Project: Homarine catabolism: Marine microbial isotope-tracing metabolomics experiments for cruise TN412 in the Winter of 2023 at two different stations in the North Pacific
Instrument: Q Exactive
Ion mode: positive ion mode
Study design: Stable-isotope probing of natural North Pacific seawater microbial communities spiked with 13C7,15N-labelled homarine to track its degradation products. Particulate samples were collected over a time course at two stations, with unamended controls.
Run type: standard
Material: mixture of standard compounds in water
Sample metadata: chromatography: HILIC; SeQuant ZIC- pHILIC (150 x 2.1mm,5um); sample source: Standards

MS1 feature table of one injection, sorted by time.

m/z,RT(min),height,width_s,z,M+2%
97.077,8.83,2.6e5,4,-,-
137.082,8.83,2.6e5,4,-,-
140.082,8.83,2.4e5,4,-,-
232.155,8.83,2.1e5,5,-,-
122.072,8.83,2.1e5,4,-,-
136.087,8.83,1.7e5,4,-,-
123.067,8.83,1.6e5,5,-,-
218.139,8.83,1.5e5,5,-,-
141.066,8.83,1.2e5,7,-,-
126.066,8.83,1.2e5,5,-,-
166.123,8.83,1.1e5,4,-,-
123.056,8.83,9.9e4,6,-,-
149.082,8.83,9.6e4,3,-,-
175.098,8.83,7.7e4,4,-,-
143.082,8.83,7.2e4,4,-,-
138.066,8.83,7.1e4,7,-,-
108.056,8.83,7.0e4,6,-,-
111.092,8.83,7.0e4,6,-,-
109.076,8.83,6.8e4,4,-,-
176.093,8.83,6.0e4,4,-,-
256.059,8.83,4.9e4,25,-,-
96.056,8.83,4.5e4,4,-,-
105.068,8.83,4.3e4,9,-,-
341.104,8.83,3.9e4,18,-,-
252.928,8.83,3.0e4,9,-,-
239.149,8.83,2.5e4,10,-,-
380.901,8.85,3.0e4,28,-,-
402.016,8.85,2.9e4,25,-,-
112.421,8.85,2.9e4,6,-,-
162.929,8.87,3.5e4,38,-,-
113.109,8.88,1.4e5,11,-,-
230.248,8.88,4.1e4,23,-,-
215.089,8.88,3.4e4,11,-,-
399.109,8.90,5.7e4,10,-,-
160.023,8.90,4.3e4,7,-,-
67.042,8.90,3.6e4,7,-,-
234.185,8.91,4.0e4,48,-,-
95.044,8.91,3.5e4,34,-,-
73.065,8.93,5.9e4,17,-,-
274.274,8.93,5.8e4,13,-,-
105.068,8.95,2.2e5,12,-,-
412.104,8.95,1.2e5,13,-,-
166.975,8.95,5.1e4,43,-,-
248.170,8.95,4.7e4,10,-,-
188.027,8.95,4.3e4,11,-,-
114.119,8.96,1.2e5,77,-,-
296.918,8.96,6.2e4,27,-,-
138.929,8.96,4.2e4,8,-,-
207.124,8.98,3.0e5,4,-,-
144.102,8.98,2.8e5,7,-,-
274.910,8.98,2.7e5,45,-,-
60.065,8.98,1.8e5,11,-,-
81.045,8.98,1.8e5,4,-,-
64.016,8.98,1.7e5,4,-,-
184.064,8.98,1.5e5,6,-,-
180.077,8.98,1.4e5,8,-,-
222.097,8.98,1.4e5,27,-,-
202.922,8.98,1.2e5,27,-,-
270.148,8.98,9.5e4,9,-,-
111.067,8.98,9.3e4,7,-,-
318.900,8.98,8.8e4,12,-,-
142.086,8.98,8.6e4,8,-,-
82.066,8.98,5.7e4,7,-,-
105.077,8.99,7.1e4,14,-,-
290.269,8.99,4.1e4,30,-,-
358.880,9.01,5.8e4,28,-,-
362.023,9.01,4.7e4,32,-,-
217.089,9.02,5.9e4,9,-,-
138.625,9.04,1.1e5,11,-,-
139.477,9.04,1.1e5,11,-,-
434.089,9.04,7.7e4,10,-,-
292.014,9.04,6.9e4,8,-,-
138.964,9.04,6.0e4,4,-,-
82.538,9.04,5.7e4,5,-,-
113.109,9.05,1.6e5,17,-,-
128.107,9.05,6.1e4,10,-,-
166.975,9.07,6.4e4,6,-,-
95.025,9.10,8.6e4,21,-,-
261.121,9.12,1.0e5,17,-,-
120.687,9.12,7.8e4,9,-,-
191.111,9.12,5.0e4,15,-,-
62.019,9.13,1.3e5,6,-,-
61.011,9.13,1.2e5,12,-,-
103.022,9.13,8.2e4,7,-,-
202.043,9.13,7.2e4,7,-,-
368.067,9.15,1.6e5,10,-,-
113.060,9.15,1.1e5,14,-,-
192.061,9.15,1.1e5,16,-,-
313.176,9.15,6.0e4,14,-,-
170.079,9.16,1.9e5,5,-,-
77.043,9.16,9.6e4,8,-,-
294.952,9.16,7.5e4,41,-,-
143.014,9.16,6.8e4,10,-,-
193.095,9.16,5.9e4,19,-,-
74.024,9.18,1.2e5,15,-,-
159.572,9.18,1.1e5,12,-,-
160.624,9.18,1.1e5,13,-,-
165.068,9.18,5.5e4,5,-,-
124.898,9.19,1.1e5,9,-,-
292.139,9.19,8.1e4,6,-,-
